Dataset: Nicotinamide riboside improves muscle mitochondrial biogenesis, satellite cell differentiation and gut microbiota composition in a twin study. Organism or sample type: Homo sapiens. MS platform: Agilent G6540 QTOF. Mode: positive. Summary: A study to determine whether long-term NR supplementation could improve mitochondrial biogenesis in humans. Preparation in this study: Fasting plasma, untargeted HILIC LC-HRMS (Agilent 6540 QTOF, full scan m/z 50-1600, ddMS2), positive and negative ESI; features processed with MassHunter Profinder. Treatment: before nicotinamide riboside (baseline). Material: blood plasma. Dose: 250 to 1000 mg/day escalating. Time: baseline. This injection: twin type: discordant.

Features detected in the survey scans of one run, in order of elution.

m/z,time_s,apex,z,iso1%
524.064,418,7.0e2,-,-
523.059,418,4.1e2,-,-
200.041,419,1.4e3,-,-
373.067,419,1.0e3,-,-
365.065,419,9.6e2,-,-
534.041,419,6.5e2,-,-
375.065,419,5.8e2,-,-
256.001,419,4.7e2,-,-
707.491,419,4.6e2,-,-
240.030,419,4.3e2,-,-
556.022,419,4.1e2,-,-
546.048,419,4.0e2,-,-
165.112,420,4.6e2,-,-
818.520,420,3.8e2,-,-
358.367,420,3.8e2,-,-
364.343,422,6.9e2,-,-
226.159,422,6.7e2,-,-
125.986,422,4.6e2,-,-
675.678,422,4.0e2,-,-
227.175,422,7.4e2,-,-
193.142,422,7.3e2,-,-
145.076,422,5.8e2,-,-
210.156,422,4.1e2,-,-
111.056,423,5.8e2,-,-
425.366,423,4.9e2,-,-
62.929,423,4.4e2,-,-
123.055,423,4.3e2,-,-
126.104,424,5.8e2,-,-
125.072,424,5.1e2,-,-
125.987,424,5.0e2,-,-
272.233,425,6.1e2,-,-
584.473,425,5.4e2,-,-
384.401,425,5.0e2,-,-
537.535,425,9.4e2,-,-
167.015,425,4.9e2,-,-
239.150,426,5.0e2,-,-
184.985,426,8.4e2,-,-
336.318,426,5.4e2,-,-
437.346,427,4.7e2,-,-
239.083,427,4.5e2,-,-
413.265,427,4.0e2,-,-
675.676,427,3.9e2,-,-
227.175,428,6.6e2,-,-
130.097,428,9.0e2,-,-
521.127,428,6.5e2,-,-
349.231,429,2.0e3,-,-
371.214,429,1.1e3,-,-
116.070,429,1.1e3,-,-
403.151,429,5.1e2,-,-
265.017,429,6.1e2,-,-
181.134,429,5.8e2,-,-
226.182,429,4.8e2,-,-
453.400,429,3.9e2,-,-
279.162,430,3.8e2,-,-
368.999,431,5.4e2,-,-
198.159,431,4.7e2,-,-
174.954,431,4.5e2,-,-
322.281,431,4.1e2,-,-
273.255,431,3.8e2,-,-
199.132,432,7.6e2,-,-
644.497,434,4.0e2,-,-
158.154,434,8.3e2,-,-
172.956,434,5.7e2,-,-
213.197,434,5.1e2,-,-
469.389,434,4.2e2,-,-
165.112,434,4.0e2,-,-
276.195,435,9.8e2,-,-
384.397,435,3.8e2,-,-
168.123,436,6.7e2,-,-
237.233,436,5.8e2,-,-
363.310,436,4.6e2,-,-
336.318,437,4.3e2,-,-
170.129,437,4.2e2,-,-
347.138,437,2.0e3,-,-
493.121,437,8.8e2,-,-
227.174,437,7.2e2,-,-
211.087,437,4.5e2,-,-
679.513,437,4.1e2,-,-
156.112,437,4.0e2,-,-
129.102,438,2.1e3,-,-
84.081,438,1.7e3,-,-
195.185,438,4.3e2,-,-
300.203,438,4.2e2,-,-
247.038,439,4.4e2,-,-
255.157,439,6.0e2,-,-
336.323,439,5.2e2,-,-
157.133,439,5.1e2,-,-
165.111,439,4.2e2,-,-
239.009,440,3.8e2,-,-
243.287,440,5.9e2,-,-
239.149,440,5.3e2,-,-
114.055,440,5.2e2,-,-
184.144,440,4.3e2,-,-
391.337,440,3.8e2,-,-
70.065,441,9.9e2,-,-
428.382,442,4.2e2,-,-
272.235,442,5.0e2,-,-
316.321,442,4.7e2,-,-
273.253,442,3.8e2,-,-
394.162,443,7.3e2,-,-
